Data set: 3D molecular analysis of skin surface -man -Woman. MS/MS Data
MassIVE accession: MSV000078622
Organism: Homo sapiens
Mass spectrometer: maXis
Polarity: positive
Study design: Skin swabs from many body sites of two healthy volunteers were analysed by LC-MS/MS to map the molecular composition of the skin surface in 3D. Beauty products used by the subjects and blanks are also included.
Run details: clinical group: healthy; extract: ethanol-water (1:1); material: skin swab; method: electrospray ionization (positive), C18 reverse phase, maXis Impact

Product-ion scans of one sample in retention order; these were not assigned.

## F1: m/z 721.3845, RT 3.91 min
over 60%: m/z 721.384, 719.875, 718.780, 662.362, 398.264, 351.173
25 to 60%: m/z 718.911, 718.385, 568.203, 453.289

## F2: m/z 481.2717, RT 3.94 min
over 60%: m/z 479.264
25 to 60%: m/z 435.175, 412.190, 380.121, 353.202, 351.858, 339.693, 299.174, 270.094, 249.147

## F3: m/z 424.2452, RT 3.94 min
over 60%: m/z 399.874, 364.206, 354.881, 340.144, 321.099, 313.206, 263.207, 221.103, 177.109, 139.121

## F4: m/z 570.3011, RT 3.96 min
over 60%: m/z 568.312, 547.981, 418.009, 184.071
25 to 60%: m/z 567.809, 366.245, 261.097, 171.035, 141.088, 91.057

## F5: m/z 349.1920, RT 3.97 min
over 60%: m/z 347.179, 345.059, 319.158, 293.150, 235.098, 234.201, 207.137, 190.993, 157.061, 145.086

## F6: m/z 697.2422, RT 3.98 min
over 60%: m/z 697.244, 695.257
25 to 60%: m/z 672.842, 665.320, 657.479, 630.219, 590.628, 499.149, 361.159, 229.088

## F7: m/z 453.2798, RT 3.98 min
over 60%: m/z 453.281, 451.260
5 to 25%: m/z 427.154, 426.397, 389.122, 385.166, 337.978, 231.096, 189.125, 103.054

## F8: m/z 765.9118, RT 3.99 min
over 60%: m/z 765.920, 764.269, 748.749, 718.177, 524.636, 229.121
25 to 60%: m/z 762.933, 762.889, 265.145, 161.062

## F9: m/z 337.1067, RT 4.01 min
over 60%: m/z 335.180, 335.145, 327.173, 291.122, 270.759, 256.002, 224.100, 211.236, 200.892, 169.073

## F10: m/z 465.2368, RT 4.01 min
over 60%: m/z 463.306, 463.223, 421.120, 405.241, 307.169, 279.125, 223.091, 207.134, 177.051, 159.090

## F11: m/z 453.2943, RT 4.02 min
over 60%: m/z 451.262
25 to 60%: m/z 438.537
5 to 25%: m/z 432.187, 333.162, 285.273, 277.143, 251.134, 158.965, 151.078, 120.089

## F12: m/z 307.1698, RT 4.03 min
over 60%: m/z 307.169
25 to 60%: m/z 265.084, 187.118, 172.083, 131.049
5 to 25%: m/z 305.178, 293.279, 271.152, 211.161, 201.129
